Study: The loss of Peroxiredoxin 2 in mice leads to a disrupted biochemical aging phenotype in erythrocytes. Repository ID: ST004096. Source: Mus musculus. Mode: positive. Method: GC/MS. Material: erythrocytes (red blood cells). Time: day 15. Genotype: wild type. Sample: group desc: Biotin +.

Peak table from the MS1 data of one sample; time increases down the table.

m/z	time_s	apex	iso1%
206.1	1009	2.6e5	-
416.2	1009	7.7e4	-
93.1	1009	7.0e4	-
356.4	1009	6.6e4	-
279.9	1009	6.2e4	-
340.3	1009	1.7e5	-
77.1	1010	8.8e4	-
149.1	1010	8.2e4	-
145.7	1010	6.6e4	-
310.9	1010	6.4e4	-
399.1	1010	7.9e4	-
115.1	1011	8.1e4	-
356.0	1011	8.1e4	-
429.0	1011	2.0e5	-
189.2	1011	8.1e4	-
78.0	1011	6.5e4	-
190.5	1011	1.1e5	-
324.5	1011	1.0e5	-
132.2	1011	6.5e4	-
163.1	1011	6.4e4	-
133.1	1012	2.6e5	-
328.0	1012	7.2e4	-
266.4	1012	6.6e4	-
251.1	1012	6.5e4	-
340.4	1012	1.1e5	-
148.2	1012	1.0e5	-
326.1	1012	9.5e4	-
146.6	1012	1.7e5	-
121.1	1012	7.6e4	-
280.4	1013	1.3e5	-
118.9	1013	9.7e4	-
145.9	1013	1.0e5	-
222.2	1013	7.2e4	-
429.2	1014	1.5e5	-
204.6	1014	9.9e4	-
279.9	1014	8.9e4	-
279.2	1014	7.0e4	-
103.1	1014	6.5e4	-
163.1	1014	7.0e4	-
149.1	1015	1.0e5	-
354.8	1015	8.3e4	-
399.2	1015	7.0e4	-
431.4	1015	6.8e4	-
266.2	1015	6.2e4	-
189.9	1015	6.2e4	-
415.0	1016	1.1e5	44
145.2	1016	7.1e4	-
219.9	1016	6.3e4	-
324.2	1016	6.0e4	-
250.8	1016	6.9e4	-
115.0	1016	6.9e4	-
327.9	1016	6.3e4	-
343.1	1017	1.3e5	-
401.1	1017	8.1e4	-
264.9	1017	1.2e5	-
193.4	1017	7.5e4	-
189.3	1017	6.2e4	-
129.0	1017	6.1e4	-
430.1	1017	8.8e4	-
146.4	1018	1.2e5	-
251.1	1018	7.3e4	-
103.3	1018	6.1e4	-
102.9	1018	8.1e4	-
135.1	1018	9.2e4	-
249.1	1018	7.8e4	-
190.4	1019	1.4e5	-
328.1	1019	8.5e4	-
96.1	1019	3.0e5	-
280.3	1020	1.2e5	-
326.1	1020	1.0e5	-
279.1	1020	8.8e4	-
163.0	1020	6.0e4	-
265.1	1020	1.5e5	-
340.0	1020	9.6e4	-
145.8	1020	6.9e4	-
354.7	1020	6.1e4	-
72.2	1020	1.6e5	-
339.3	1020	7.8e4	-
194.1	1020	6.4e4	-
219.3	1020	6.1e4	-
266.6	1021	8.3e4	-
430.0	1021	6.6e4	-
325.8	1021	9.3e4	-
203.3	1021	8.1e4	-
295.2	1021	8.0e4	-
205.2	1021	1.4e5	-
401.1	1021	8.0e4	-
117.2	1021	7.1e4	-
325.0	1022	1.7e5	-
430.2	1022	9.3e4	-
284.3	1022	6.5e4	-
205.8	1022	1.8e5	-
176.4	1022	7.1e4	-
326.6	1023	9.4e4	-
131.4	1023	8.6e4	-
356.1	1023	6.0e4	-
402.2	1023	8.1e4	37
103.0	1023	7.3e4	-
324.7	1023	7.0e4	-
429.0	1024	1.4e5	-
